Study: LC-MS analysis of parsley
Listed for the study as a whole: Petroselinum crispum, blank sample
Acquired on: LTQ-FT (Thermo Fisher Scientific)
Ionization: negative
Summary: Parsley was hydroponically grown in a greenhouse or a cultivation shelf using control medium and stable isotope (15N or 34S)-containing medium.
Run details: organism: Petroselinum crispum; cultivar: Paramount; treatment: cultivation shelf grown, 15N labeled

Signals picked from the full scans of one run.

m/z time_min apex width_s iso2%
518.817 11.19 2.3e4 13 -
750.682 11.19 2.2e4 9 -
1136.497 11.19 2.2e4 15 -
502.511 11.19 2.0e4 28 -
820.716 11.19 1.9e4 10 -
1105.496 11.19 1.9e4 24 -
754.726 11.19 1.8e4 10 -
264.934 11.19 1.4e4 13 -
1138.496 11.19 1.3e4 11 -
856.659 11.19 1.2e4 11 -
212.920 11.23 4.0e4 24 -
298.880 11.23 3.2e4 21 -
751.781 11.23 2.4e4 43 -
368.515 11.23 2.2e4 26 -
957.131 11.23 1.4e4 32 -
808.613 11.26 5.9e4 13 -
500.802 11.26 4.5e4 7 -
614.186 11.26 4.1e4 28 -
584.764 11.26 4.0e4 11 -
690.957 11.26 3.9e4 32 -
1060.501 11.26 3.7e4 11 -
482.104 11.26 3.7e4 43 -
976.537 11.26 3.5e4 11 -
552.770 11.26 3.3e4 24 -
480.493 11.26 3.3e4 35 -
652.750 11.26 3.2e4 15 -
416.841 11.26 3.2e4 13 -
690.706 11.26 3.2e4 9 -
1058.498 11.26 3.0e4 24 -
345.476 11.26 2.3e4 19 -
502.518 11.26 2.2e4 9 -
568.789 11.26 1.7e4 13 -
562.076 11.30 6.8e4 43 -
516.975 11.30 6.7e4 45 -
959.686 11.30 6.3e4 32 -
518.774 11.30 6.0e4 13 -
561.199 11.30 5.7e4 43 -
890.577 11.30 5.7e4 18 -
706.680 11.30 5.5e4 11 -
820.632 11.30 5.1e4 9 -
481.136 11.30 4.9e4 41 -
563.839 11.30 4.9e4 39 -
874.603 11.30 4.4e4 13 -
724.651 11.30 4.4e4 11 -
847.079 11.30 4.3e4 43 -
846.082 11.30 4.2e4 28 -
974.538 11.30 4.1e4 11 -
776.624 11.30 4.0e4 9 -
690.664 11.30 3.9e4 11 -
518.466 11.30 3.9e4 45 -
966.134 11.30 3.9e4 22 -
518.840 11.30 3.8e4 41 -
668.725 11.30 3.6e4 9 -
674.488 11.30 3.6e4 24 -
483.076 11.30 3.5e4 41 -
552.761 11.30 3.4e4 28 -
845.087 11.30 3.3e4 45 -
1381.858 11.30 3.2e4 26 -
519.590 11.30 3.0e4 28 -
963.546 11.30 2.9e4 13 -
926.575 11.30 2.6e4 9 -
942.591 11.30 2.4e4 11 -
480.172 11.30 2.4e4 30 -
720.694 11.30 2.3e4 9 -
517.347 11.30 2.3e4 43 -
840.150 11.30 2.3e4 37 -
554.732 11.30 2.3e4 11 -
1110.472 11.30 2.2e4 9 -
564.726 11.30 2.2e4 39 -
1126.488 11.30 2.1e4 11 -
481.781 11.30 2.1e4 37 -
480.814 11.30 2.1e4 33 -
552.749 11.30 2.1e4 11 -
921.254 11.30 2.0e4 26 -
611.608 11.30 1.9e4 41 -
449.382 11.30 1.8e4 43 -
519.966 11.30 1.7e4 28 -
640.691 11.30 1.7e4 11 -
1118.880 11.30 1.6e4 43 -
451.074 11.30 1.6e4 43 -
537.576 11.30 1.1e4 28 -
1124.129 11.34 6.4e4 37 -
774.626 11.34 6.4e4 11 -
1120.624 11.34 6.2e4 39 -
677.029 11.34 5.9e4 41 -
748.649 11.34 5.9e4 43 -
858.587 11.34 5.8e4 13 -
942.549 11.34 5.8e4 11 -
602.736 11.34 5.8e4 13 -
536.758 11.34 5.7e4 13 -
400.825 11.34 5.6e4 13 -
1122.374 11.34 5.6e4 24 -
1127.655 11.34 5.3e4 39 -
654.706 11.34 5.3e4 11 -
704.679 11.34 5.2e4 11 -
860.585 11.34 5.0e4 11 -
686.696 11.34 4.8e4 13 -
316.863 11.34 4.8e4 11 -
790.642 11.34 4.6e4 11 -
1125.890 11.34 4.5e4 13 -
264.892 11.34 4.5e4 13 -
842.613 11.34 4.4e4 9 -
892.575 11.34 4.2e4 13 -
570.746 11.34 4.2e4 9 -
839.169 11.34 4.0e4 30 -
1348.942 11.34 3.9e4 28 -
622.718 11.34 3.9e4 11 -
483.726 11.34 3.8e4 41 -
756.650 11.34 3.7e4 9 -
1343.899 11.34 3.6e4 32 -
434.813 11.34 3.6e4 13 -
944.547 11.34 3.5e4 11 -
1354.025 11.34 3.4e4 15 -
826.598 11.34 3.3e4 9 -
758.651 11.34 3.3e4 9 -
310.897 11.34 3.2e4 11 -
559.452 11.34 3.2e4 32 -
910.560 11.34 3.2e4 9 -
738.666 11.34 3.1e4 15 -
479.852 11.34 3.1e4 45 -
1026.510 11.34 3.0e4 16 -
615.799 11.34 2.9e4 49 -
518.093 11.34 2.9e4 32 -
994.522 11.34 2.8e4 9 -
960.969 11.34 2.6e4 28 -
450.508 11.34 2.6e4 43 -
562.516 11.34 2.6e4 37 -
561.637 11.34 2.6e4 37 -
1129.426 11.34 2.5e4 34 -
822.630 11.34 2.3e4 11 -
826.639 11.34 2.3e4 9 -
350.852 11.34 2.2e4 11 -
516.233 11.34 2.2e4 32 -
180.931 11.34 2.2e4 11 -
872.602 11.34 2.2e4 11 -
1010.535 11.34 2.1e4 9 -
1008.536 11.34 2.1e4 9 -
538.756 11.34 2.0e4 9 -
928.570 11.34 2.0e4 9 -
448.541 11.34 2.0e4 35 -
1182.419 11.34 1.8e4 13 -
449.944 11.34 1.8e4 32 -
559.887 11.34 1.8e4 28 -
517.595 11.34 1.7e4 33 -
745.544 11.34 1.7e4 32 -
278.908 11.34 1.5e4 13 -
423.048 11.34 1.4e4 17 -
912.596 11.34 1.3e4 13 -
620.719 11.37 6.5e4 11 -
1028.509 11.37 4.3e4 9 -
788.642 11.37 4.1e4 11 -
552.788 11.37 3.3e4 18 -
789.688 11.37 3.1e4 19 -
486.785 11.37 3.0e4 11 -
520.719 11.37 3.0e4 32 -
841.133 11.37 2.5e4 43 -
1078.482 11.37 2.0e4 9 -
450.791 11.37 1.9e4 28 -
425.208 11.45 1.2e4 27 -
789.700 11.52 1.7e4 8 -
502.540 11.52 1.4e4 41 -
609.065 11.55 4.1e4 23 -
567.041 11.55 2.3e4 16 -
231.017 11.55 2.2e4 8 -
215.033 11.55 1.9e4 8 -
267.088 11.55 1.7e4 8 -
313.091 11.58 3.9e4 8 -
225.061 11.58 2.6e4 10 -
231.004 11.58 2.0e4 10 -
305.031 11.58 1.8e4 8 -
495.112 11.58 1.7e4 12 -
417.033 11.58 1.3e4 10 -
245.043 11.61 5.9e4 10 -
305.017 11.61 4.1e4 8 -
333.059 11.61 2.3e4 12 -
527.075 11.61 2.0e4 25 -
269.051 11.61 1.9e4 12 -
267.061 11.61 1.9e4 10 -
402.994 11.61 1.6e4 8 -
366.936 11.61 1.2e4 14 -
295.118 11.65 3.8e4 6 -
489.123 11.65 3.3e4 10 -
281.103 11.65 2.3e4 8 -
319.046 11.65 1.9e4 10 -
245.032 11.68 4.2e4 8 -
327.119 11.68 3.4e4 12 -
281.090 11.68 3.0e4 12 -
601.138 11.68 2.3e4 12 -
453.055 11.68 2.2e4 10 -
491.021 11.68 1.3e4 16 -
445.083 11.68 1.2e4 12 -
789.675 11.68 1.2e4 18 -
453.065 11.72 4.5e4 12 -
245.023 11.72 1.8e4 10 -
711.183 11.72 1.3e4 8 -
588.997 11.72 1.2e4 8 -
294.122 11.75 6.0e4 6 -
615.117 11.75 3.5e4 12 -
503.151 11.75 3.4e4 14 -
237.051 11.75 3.3e4 10 -
